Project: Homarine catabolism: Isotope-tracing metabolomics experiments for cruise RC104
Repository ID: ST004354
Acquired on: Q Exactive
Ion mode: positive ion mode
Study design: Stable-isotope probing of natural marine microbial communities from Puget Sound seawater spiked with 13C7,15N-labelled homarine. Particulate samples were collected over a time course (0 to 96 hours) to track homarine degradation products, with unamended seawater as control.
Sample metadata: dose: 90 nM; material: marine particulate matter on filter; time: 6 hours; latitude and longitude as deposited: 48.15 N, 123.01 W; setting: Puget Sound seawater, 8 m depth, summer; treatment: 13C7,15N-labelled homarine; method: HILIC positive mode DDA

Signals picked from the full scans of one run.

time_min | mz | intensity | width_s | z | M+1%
9.36 | 224.095 | 1.1e4 | 21 | - | -
9.36 | 332.924 | 1.1e4 | 26 | - | -
9.36 | 330.926 | 1.0e4 | 48 | - | -
9.36 | 288.934 | 8.9e3 | 42 | - | -
9.36 | 179.064 | 8.1e3 | 8 | - | -
9.36 | 170.129 | 6.7e3 | 30 | - | -
9.36 | 260.922 | 6.5e3 | 22 | - | -
9.38 | 311.938 | 9.3e3 | 47 | - | -
9.38 | 286.936 | 7.1e3 | 19 | - | -
9.40 | 156.991 | 3.3e4 | 160 | - | -
9.40 | 216.072 | 1.3e4 | 15 | - | -
9.40 | 549.997 | 8.3e3 | 23 | - | -
9.40 | 62.982 | 7.6e3 | 11 | - | -
9.43 | 84.012 | 1.7e4 | 110 | - | -
9.43 | 285.971 | 1.7e4 | 30 | - | -
9.43 | 349.884 | 1.2e4 | 46 | - | -
9.43 | 120.066 | 1.1e4 | 20 | - | -
9.43 | 109.076 | 1.0e4 | 54 | - | -
9.45 | 423.015 | 4.0e4 | 31 | - | -
9.45 | 425.013 | 3.8e4 | 35 | - | -
9.45 | 164.092 | 3.0e4 | 52 | - | -
9.45 | 186.042 | 2.5e4 | 46 | - | -
9.45 | 126.041 | 2.5e4 | 78 | - | -
9.45 | 204.964 | 2.1e4 | 48 | - | -
9.45 | 244.944 | 1.8e4 | 40 | - | -
9.45 | 117.114 | 1.2e4 | 29 | - | -
9.45 | 261.143 | 1.0e4 | 26 | - | -
9.45 | 120.972 | 9.6e3 | 33 | - | -
9.45 | 258.924 | 6.6e3 | 16 | - | -
9.48 | 199.038 | 3.7e4 | 53 | - | -
9.48 | 421.017 | 1.3e4 | 37 | - | -
9.48 | 226.986 | 1.3e4 | 56 | - | -
9.48 | 140.004 | 9.4e3 | 32 | - | -
9.48 | 350.849 | 9.4e3 | 10 | - | -
9.48 | 676.979 | 7.4e3 | 8 | - | -
9.48 | 313.935 | 7.3e3 | 11 | - | -
9.48 | 261.039 | 6.8e3 | 8 | - | -
9.48 | 224.089 | 6.8e3 | 14 | - | -
9.48 | 300.937 | 6.5e3 | 23 | - | -
9.48 | 284.937 | 6.5e3 | 16 | - | -
9.50 | 166.071 | 2.7e4 | 99 | - | -
9.50 | 158.118 | 2.5e4 | 18 | - | -
9.50 | 244.118 | 1.9e4 | 72 | - | -
9.50 | 192.123 | 1.7e4 | 30 | - | -
9.50 | 427.011 | 1.4e4 | 29 | - | -
9.50 | 185.920 | 1.0e4 | 53 | - | -
9.50 | 237.987 | 8.1e3 | 21 | - | -
9.50 | 76.076 | 7.6e3 | 52 | - | -
9.50 | 179.054 | 7.4e3 | 41 | - | -
9.52 | 239.021 | 2.9e4 | 36 | - | -
9.52 | 121.040 | 2.3e4 | 55 | - | -
9.52 | 283.973 | 1.9e4 | 32 | - | -
9.52 | 242.946 | 1.5e4 | 36 | - | -
9.52 | 89.080 | 1.5e4 | 52 | - | -
9.52 | 83.015 | 1.4e4 | 102 | - | -
9.52 | 437.996 | 9.8e3 | 29 | - | -
9.52 | 221.023 | 6.9e3 | 22 | - | -
9.52 | 137.980 | 6.6e3 | 19 | - | -
9.54 | 258.993 | 2.1e4 | 12 | - | -
9.54 | 167.049 | 2.0e4 | 88 | - | -
9.54 | 220.093 | 1.8e4 | 15 | - | -
9.54 | 121.081 | 1.7e4 | 21 | - | -
9.54 | 125.020 | 1.5e4 | 80 | - | -
9.54 | 241.019 | 1.5e4 | 29 | - | -
9.54 | 289.175 | 1.2e4 | 100 | - | -
9.54 | 183.922 | 9.8e3 | 50 | - | -
9.54 | 115.748 | 9.2e3 | 12 | - | -
9.54 | 140.997 | 9.1e3 | 94 | - | -
9.54 | 396.970 | 8.4e3 | 32 | - | -
9.54 | 192.175 | 6.8e3 | 44 | - | -
9.57 | 75.076 | 9.6e3 | 14 | - | -
9.59 | 142.054 | 3.6e4 | 83 | - | -
9.59 | 121.088 | 2.6e4 | 17 | - | -
9.59 | 124.038 | 2.5e4 | 77 | - | -
9.59 | 145.097 | 1.8e4 | 116 | - | -
9.59 | 260.990 | 1.5e4 | 18 | - | -
9.59 | 101.026 | 9.8e3 | 60 | - | -
9.59 | 140.067 | 8.3e3 | 63 | - | -
9.59 | 201.039 | 7.8e3 | 32 | - | -
9.59 | 304.248 | 7.0e3 | 44 | - | -
9.62 | 284.099 | 1.4e4 | 19 | - | -
9.62 | 263.160 | 1.3e4 | 14 | - | -
9.62 | 245.059 | 1.3e4 | 15 | - | -
9.62 | 358.201 | 7.4e3 | 37 | - | -
9.62 | 187.126 | 7.1e3 | 22 | - | -
9.64 | 262.140 | 1.4e4 | 7 | - | -
9.64 | 303.936 | 1.3e4 | 10 | - | -
9.64 | 302.934 | 8.2e3 | 12 | - | -
9.66 | 213.094 | 1.3e4 | 15 | - | -
9.66 | 242.914 | 9.4e3 | 27 | - | -
9.66 | 536.165 | 7.3e3 | 14 | - | -
9.66 | 353.807 | 7.0e3 | 11 | - | -
9.66 | 195.121 | 7.0e3 | 48 | - | -
9.68 | 156.102 | 1.2e4 | 48 | - | -
9.68 | 139.972 | 8.4e3 | 16 | - | -
9.68 | 214.974 | 7.7e3 | 11 | - | -
9.70 | 152.071 | 2.3e4 | 19 | - | -
9.70 | 153.090 | 1.4e4 | 15 | - | -
9.70 | 144.078 | 1.3e4 | 6 | - | -
9.70 | 261.039 | 9.7e3 | 16 | - | -
9.73 | 237.959 | 2.5e4 | 38 | - | -
9.73 | 172.037 | 2.0e4 | 45 | - | -
9.73 | 179.111 | 7.7e3 | 21 | - | -
9.73 | 77.039 | 6.5e3 | 8 | - | -
9.75 | 143.068 | 2.1e4 | 16 | - | -
9.75 | 200.994 | 1.2e4 | 31 | - | -
9.75 | 196.933 | 1.1e4 | 27 | - | -
9.75 | 295.883 | 1.0e4 | 14 | - | -
9.75 | 206.102 | 8.9e3 | 7 | - | -
9.75 | 242.020 | 8.5e3 | 25 | - | -
9.75 | 215.043 | 7.7e3 | 6 | - | -
9.75 | 199.998 | 7.7e3 | 16 | - | -
9.78 | 240.023 | 1.2e4 | 46 | - | -
9.78 | 470.370 | 9.3e3 | 22 | - | -
9.78 | 179.064 | 7.0e3 | 8 | - | -
9.78 | 214.943 | 6.7e3 | 21 | - | -
9.80 | 239.957 | 3.5e4 | 37 | - | -
9.80 | 303.155 | 2.9e4 | 15 | - | -
9.80 | 198.997 | 2.3e4 | 27 | - | -
9.80 | 109.081 | 1.5e4 | 19 | - | -
9.80 | 140.011 | 1.3e4 | 31 | - | -
9.80 | 263.910 | 1.2e4 | 22 | - | -
9.80 | 89.060 | 7.8e3 | 21 | - | -
9.82 | 135.084 | 3.0e4 | 31 | - | -
9.82 | 251.933 | 1.4e4 | 14 | - | -
9.82 | 257.989 | 9.1e3 | 25 | - | -
9.82 | 198.930 | 8.7e3 | 37 | - | -
9.82 | 265.907 | 6.9e3 | 17 | - | -
9.84 | 335.876 | 1.2e4 | 26 | - | -
9.84 | 191.103 | 1.1e4 | 30 | - | -
9.84 | 144.004 | 1.1e4 | 29 | - | -
9.84 | 235.689 | 7.4e3 | 19 | - | -
9.86 | 142.086 | 5.2e4 | 19 | - | -
9.86 | 182.094 | 3.7e4 | 17 | - | -
9.86 | 331.882 | 8.7e3 | 15 | - | -
9.86 | 118.123 | 7.2e3 | 35 | - | -
9.86 | 205.040 | 7.0e3 | 21 | - | -
9.89 | 218.150 | 1.1e4 | 18 | - | -
9.89 | 132.495 | 7.2e3 | 8 | - | -
9.89 | 199.169 | 6.6e3 | 22 | - | -
9.91 | 95.050 | 2.2e4 | 60 | - | -
9.91 | 244.912 | 1.2e4 | 26 | - | -
9.91 | 150.027 | 7.7e3 | 28 | - | -
9.93 | 133.099 | 3.8e4 | 14 | - | -
9.93 | 259.987 | 1.2e4 | 27 | - | -
9.93 | 277.089 | 1.0e4 | 11 | - | -
9.93 | 210.907 | 9.6e3 | 15 | - | -
9.93 | 98.080 | 8.2e3 | 19 | - | -
9.96 | 138.055 | 4.6e4 | 6 | - | -
9.96 | 166.086 | 3.1e4 | 24 | - | -
9.96 | 73.532 | 2.6e4 | 92 | - | -
9.96 | 272.134 | 2.0e4 | 15 | - | -
9.96 | 147.095 | 1.5e4 | 15 | - | -
9.96 | 131.710 | 1.4e4 | 16 | - | -
9.96 | 241.954 | 1.3e4 | 30 | - | -
9.96 | 112.100 | 1.0e4 | 22 | - | -
9.96 | 244.263 | 8.3e3 | 31 | - | -
9.96 | 761.972 | 6.8e3 | 14 | - | -
9.98 | 183.160 | 1.6e4 | 96 | - | -
9.98 | 151.042 | 1.5e4 | 12 | - | -
9.98 | 203.043 | 1.3e4 | 38 | - | -
9.98 | 132.496 | 1.3e4 | 10 | - | -
9.98 | 135.454 | 1.3e4 | 8 | - | -
9.98 | 89.035 | 1.2e4 | 11 | - | -
9.98 | 176.092 | 1.2e4 | 15 | - | -
9.98 | 138.027 | 9.4e3 | 52 | - | -
9.98 | 148.092 | 8.8e3 | 7 | - | -
9.98 | 338.834 | 8.3e3 | 21 | - | -
9.98 | 229.199 | 7.7e3 | 86 | - | -
9.98 | 301.906 | 7.0e3 | 15 | - | -
9.98 | 101.035 | 6.5e3 | 26 | - | -
10.01 | 173.092 | 3.3e4 | 20 | - | -
10.01 | 201.087 | 2.4e4 | 62 | - | -
10.01 | 145.075 | 9.9e3 | 13 | - | -
10.01 | 275.955 | 9.5e3 | 11 | - | -
10.01 | 202.041 | 9.5e3 | 19 | - | -
10.01 | 159.030 | 8.8e3 | 34 | - | -
10.01 | 174.988 | 8.5e3 | 15 | - | -
10.01 | 132.130 | 7.9e3 | 14 | - | -
10.03 | 91.055 | 1.8e4 | 27 | - | -
10.05 | 245.186 | 4.0e4 | 20 | - | -
10.05 | 165.055 | 2.3e4 | 28 | - | -
10.05 | 190.144 | 1.9e4 | 18 | - | -
10.05 | 183.084 | 1.5e4 | 14 | - | -
10.05 | 114.987 | 1.1e4 | 25 | - | -
10.05 | 255.107 | 1.0e4 | 12 | - | -
10.05 | 95.086 | 6.7e3 | 9 | - | -
10.07 | 95.050 | 3.1e4 | 11 | - | -
10.07 | 763.007 | 1.7e4 | 40 | - | -
10.07 | 186.185 | 7.8e3 | 65 | - | -
10.09 | 98.985 | 4.0e4 | 43 | - | -
10.09 | 290.930 | 1.1e4 | 19 | - | -
10.12 | 148.043 | 5.6e4 | 17 | - | -
10.12 | 184.967 | 1.1e4 | 15 | - | -
10.12 | 293.924 | 9.7e3 | 12 | - | -
10.14 | 392.287 | 1.3e4 | 10 | - | -
10.14 | 734.043 | 1.2e4 | 18 | - | -
10.14 | 117.955 | 1.1e4 | 9 | - | -
10.14 | 89.060 | 9.8e3 | 10 | - | -
10.14 | 208.984 | 8.7e3 | 9 | - | -
10.14 | 130.134 | 8.5e3 | 67 | - | -
10.16 | 135.017 | 4.8e4 | 7 | - | -
10.16 | 135.076 | 4.3e4 | 8 | - | -
10.16 | 136.075 | 3.7e4 | 24 | - | -
10.16 | 753.021 | 3.1e4 | 37 | - | -
10.16 | 169.106 | 1.6e4 | 31 | - | -
10.16 | 115.060 | 1.4e4 | 40 | - | -
10.16 | 217.107 | 1.3e4 | 24 | - | -
10.16 | 304.248 | 1.1e4 | 26 | - | -
10.16 | 303.903 | 7.5e3 | 19 | - | -
10.18 | 167.106 | 3.8e4 | 17 | - | -
10.18 | 208.169 | 1.2e4 | 19 | - | -
10.18 | 123.647 | 1.1e4 | 23 | - | -
10.20 | 135.077 | 5.2e4 | 5 | - | -
10.20 | 114.055 | 3.8e4 | 23 | - | -
10.20 | 761.011 | 3.6e4 | 33 | - | -
10.20 | 84.058 | 3.0e4 | 42 | - | -
10.20 | 215.089 | 2.3e4 | 48 | - | -
10.20 | 94.544 | 2.2e4 | 29 | - | -
10.20 | 574.035 | 1.3e4 | 16 | - | -
10.20 | 293.930 | 1.2e4 | 20 | - | -
10.20 | 99.980 | 1.1e4 | 37 | - | -
10.23 | 265.929 | 1.1e4 | 27 | - | -
10.23 | 737.039 | 1.1e4 | 9 | - | -
10.24 | 62.019 | 2.3e4 | 15 | - | -
10.24 | 123.670 | 1.1e4 | 24 | - | -
10.27 | 160.133 | 4.3e4 | 17 | - | -
10.27 | 179.074 | 4.0e4 | 17 | - | -
10.27 | 120.024 | 3.8e4 | 18 | - | -
10.27 | 73.029 | 3.5e4 | 14 | - | -
10.27 | 178.123 | 3.2e4 | 37 | - | -
10.27 | 279.159 | 1.3e4 | 34 | - | -
10.27 | 271.129 | 1.3e4 | 23 | - | -
10.27 | 166.109 | 1.2e4 | 13 | - | -
10.29 | 170.048 | 4.2e4 | 45 | - | -
10.29 | 135.064 | 3.5e4 | 13 | - | -
10.29 | 135.029 | 2.3e4 | 14 | - | -
10.29 | 88.022 | 2.2e4 | 22 | - | -
10.29 | 61.011 | 1.5e4 | 18 | - | -
10.29 | 135.023 | 1.5e4 | 19 | - | -
10.29 | 135.079 | 1.5e4 | 13 | - | -
10.31 | 718.022 | 5.4e4 | 70 | - | -
10.31 | 755.019 | 4.4e4 | 38 | - | -
10.31 | 716.025 | 3.5e4 | 80 | - | -
10.31 | 714.028 | 1.8e4 | 69 | - | -
10.31 | 202.041 | 1.4e4 | 10 | - | -
10.31 | 157.170 | 1.3e4 | 28 | - | -
10.31 | 213.095 | 1.1e4 | 17 | - | -
10.33 | 174.112 | 1.7e4 | 26 | - | -
10.33 | 293.923 | 1.2e4 | 17 | - | -
10.33 | 492.324 | 9.8e3 | 10 | - | -
10.35 | 357.286 | 2.5e4 | 15 | - | -
10.37 | 88.064 | 4.4e4 | 76 | - | -
10.37 | 128.687 | 2.2e4 | 16 | - | -
10.37 | 244.129 | 2.1e4 | 23 | - | -
10.37 | 228.232 | 1.7e4 | 70 | - | -
10.37 | 109.076 | 1.1e4 | 13 | - | -
10.37 | 274.274 | 1.1e4 | 21 | - | -
10.39 | 130.159 | 2.7e4 | 31 | - | -
10.39 | 90.061 | 2.0e4 | 55 | - | -
10.39 | 129.446 | 1.7e4 | 16 | - | -
10.39 | 135.020 | 1.7e4 | 22 | - | -
10.39 | 91.055 | 1.6e4 | 13 | - | -
10.39 | 99.056 | 1.2e4 | 45 | - | -
10.39 | 256.263 | 1.0e4 | 10 | - | -
10.39 | 234.185 | 9.1e3 | 8 | - | -
10.42 | 127.050 | 2.0e4 | 38 | - | -
10.42 | 345.002 | 1.4e4 | 16 | - | -
10.42 | 745.091 | 1.0e4 | 10 | - | -
10.42 | 118.123 | 8.4e3 | 13 | - | -
10.44 | 166.053 | 4.5e4 | 46 | - | -
10.44 | 101.071 | 3.7e4 | 29 | - | -
10.44 | 720.019 | 3.6e4 | 76 | - | -
10.44 | 130.050 | 3.5e4 | 27 | - | -
10.44 | 95.049 | 2.9e4 | 18 | - | -
10.44 | 71.038 | 2.8e4 | 57 | - | -
10.44 | 88.040 | 2.5e4 | 9 | - | -
10.44 | 181.999 | 1.4e4 | 58 | - | -
10.46 | 98.060 | 4.7e4 | 27 | - | -
10.46 | 722.016 | 2.3e4 | 64 | - | -
10.48 | 201.087 | 1.5e4 | 15 | - | -
10.48 | 392.287 | 1.2e4 | 41 | - | -
10.48 | 88.113 | 1.0e4 | 36 | - | -
10.51 | 601.018 | 1.5e4 | 61 | - | -
10.51 | 556.553 | 1.1e4 | 18 | - | -
10.51 | 165.147 | 1.1e4 | 72 | - | -
10.53 | 609.057 | 4.8e4 | 30 | 1 | 46
10.53 | 870.079 | 4.0e4 | 39 | - | -
10.53 | 289.041 | 2.9e4 | 51 | - | -
10.53 | 162.095 | 2.5e4 | 26 | - | -
10.53 | 873.573 | 2.0e4 | 33 | - | -
10.53 | 162.089 | 1.1e4 | 14 | - | -
10.55 | 215.089 | 2.2e4 | 22 | - | -
10.55 | 300.165 | 2.1e4 | 20 | - | -
10.55 | 110.072 | 1.4e4 | 34 | - | -
10.55 | 550.561 | 1.4e4 | 42 | - | -
10.55 | 126.078 | 1.2e4 | 18 | - | -
10.55 | 247.165 | 8.8e3 | 22 | - | -
10.57 | 209.981 | 4.8e4 | 71 | - | -
10.57 | 741.097 | 2.4e4 | 61 | - | -
10.57 | 874.572 | 2.1e4 | 30 | - | -
10.57 | 722.052 | 1.8e4 | 34 | - | -
10.57 | 242.222 | 1.4e4 | 26 | - | -
10.57 | 422.547 | 1.2e4 | 22 | - | -
10.57 | 157.170 | 1.1e4 | 16 | - | -
10.57 | 183.996 | 1.1e4 | 61 | - | -
10.59 | 711.568 | 2.1e4 | 17 | - | -
10.59 | 151.042 | 1.8e4 | 16 | - | -
10.59 | 471.556 | 1.7e4 | 25 | - | -
10.59 | 872.575 | 1.6e4 | 34 | - | -
10.59 | 165.961 | 1.5e4 | 83 | - | -
10.59 | 86.097 | 9.3e3 | 10 | - | -
10.59 | 134.096 | 8.2e3 | 7 | - | -
10.61 | 553.557 | 3.5e4 | 37 | - | -
10.61 | 364.551 | 3.4e4 | 21 | - | -
10.61 | 232.044 | 2.7e4 | 44 | - | -
10.61 | 84.058 | 2.7e4 | 5 | - | -
10.61 | 97.029 | 1.4e4 | 11 | - | -
10.61 | 580.558 | 1.2e4 | 7 | - | -
10.61 | 330.137 | 1.2e4 | 30 | - | -
10.61 | 212.020 | 1.1e4 | 9 | - | -
10.61 | 104.037 | 9.7e3 | 11 | - | -
10.64 | 395.047 | 5.6e4 | 45 | - | -
10.64 | 344.041 | 5.5e4 | 39 | - | -
10.64 | 608.059 | 5.4e4 | 34 | - | -
10.64 | 311.548 | 5.3e4 | 30 | - | -
10.64 | 420.550 | 4.6e4 | 28 | - | -
10.64 | 604.064 | 4.2e4 | 26 | - | -
10.64 | 203.097 | 3.9e4 | 17 | - | -
10.64 | 660.063 | 3.6e4 | 32 | - | -
10.64 | 503.051 | 3.3e4 | 43 | - | -
10.64 | 394.048 | 2.2e4 | 20 | - | -
10.64 | 656.069 | 2.1e4 | 45 | - | -
10.64 | 743.095 | 1.9e4 | 63 | - | -
10.64 | 875.570 | 1.9e4 | 35 | - | -
10.64 | 823.066 | 1.7e4 | 43 | - | -
10.64 | 208.984 | 1.6e4 | 62 | - | -
10.64 | 206.987 | 1.5e4 | 65 | - | -
10.64 | 871.576 | 1.4e4 | 29 | - | -
10.64 | 367.497 | 1.4e4 | 48 | - | -
10.64 | 815.079 | 1.1e4 | 12 | - | -
10.64 | 133.063 | 1.1e4 | 17 | - | -
10.66 | 549.064 | 5.4e4 | 20 | - | -
10.66 | 712.566 | 2.9e4 | 21 | - | -
10.66 | 255.107 | 2.6e4 | 20 | - | -
10.66 | 821.070 | 2.2e4 | 58 | - | -
10.66 | 664.056 | 2.1e4 | 13 | - | -
10.66 | 473.554 | 1.6e4 | 31 | - | -
10.68 | 312.547 | 4.7e4 | 36 | - | -
10.68 | 389.056 | 4.7e4 | 48 | - | -
10.68 | 658.066 | 3.8e4 | 28 | - | -
10.68 | 495.062 | 3.4e4 | 25 | - | -
10.68 | 819.073 | 2.9e4 | 17 | - | -
10.68 | 421.548 | 2.9e4 | 22 | - | -
10.68 | 310.550 | 2.8e4 | 48 | - | -
10.68 | 662.060 | 2.7e4 | 37 | - | -
10.68 | 392.051 | 2.5e4 | 8 | - | -
10.68 | 551.560 | 2.5e4 | 40 | - | -
10.68 | 105.090 | 2.5e4 | 71 | - | -
10.68 | 84.058 | 2.4e4 | 28 | - | -
10.68 | 739.101 | 2.2e4 | 60 | - | -
10.68 | 611.054 | 1.6e4 | 17 | - | -
10.68 | 141.067 | 1.5e4 | 33 | - | -
10.68 | 343.005 | 1.5e4 | 50 | - | -
10.68 | 108.039 | 1.2e4 | 9 | - | -
10.68 | 180.073 | 1.0e4 | 24 | - | -
10.70 | 337.051 | 5.0e4 | 37 | - | -
10.70 | 417.555 | 4.1e4 | 45 | - | -
10.70 | 341.045 | 4.0e4 | 40 | - | -
10.70 | 365.550 | 3.9e4 | 37 | - | -
10.70 | 552.558 | 3.8e4 | 33 | - | -
10.70 | 172.007 | 3.6e4 | 58 | - | -
10.70 | 313.545 | 3.2e4 | 37 | - | -
10.70 | 182.970 | 2.5e4 | 58 | - | -
10.70 | 196.144 | 2.0e4 | 13 | - | -
10.70 | 215.088 | 1.9e4 | 16 | - | -
10.70 | 579.560 | 1.9e4 | 24 | - | -
10.70 | 737.103 | 1.6e4 | 42 | - | -
10.70 | 548.065 | 1.5e4 | 12 | - | -
10.70 | 817.075 | 1.5e4 | 57 | - | -
10.70 | 234.041 | 1.4e4 | 38 | - | -
10.70 | 760.027 | 1.3e4 | 21 | - | -
10.72 | 450.047 | 5.4e4 | 49 | - | -
10.72 | 713.565 | 3.6e4 | 34 | 1 | 66
10.72 | 366.548 | 2.7e4 | 23 | - | -
10.72 | 555.554 | 2.3e4 | 41 | - | -
10.72 | 112.089 | 1.7e4 | 53 | - | -
10.72 | 143.154 | 1.7e4 | 113 | - | -
10.72 | 600.019 | 1.7e4 | 52 | - | -
10.72 | 869.080 | 1.6e4 | 31 | - | -
10.72 | 725.048 | 1.1e4 | 13 | - | -
10.72 | 97.040 | 1.1e4 | 23 | - | -
10.72 | 825.064 | 9.8e3 | 22 | - | -
10.72 | 288.933 | 9.1e3 | 14 | - | -
10.72 | 290.269 | 8.7e3 | 13 | - | -
10.74 | 103.051 | 3.5e4 | 65 | - | -
10.74 | 603.065 | 3.3e4 | 36 | - | -
10.74 | 416.556 | 2.4e4 | 20 | - | -
10.74 | 171.994 | 2.0e4 | 59 | - | -
10.74 | 314.544 | 1.8e4 | 38 | - | -
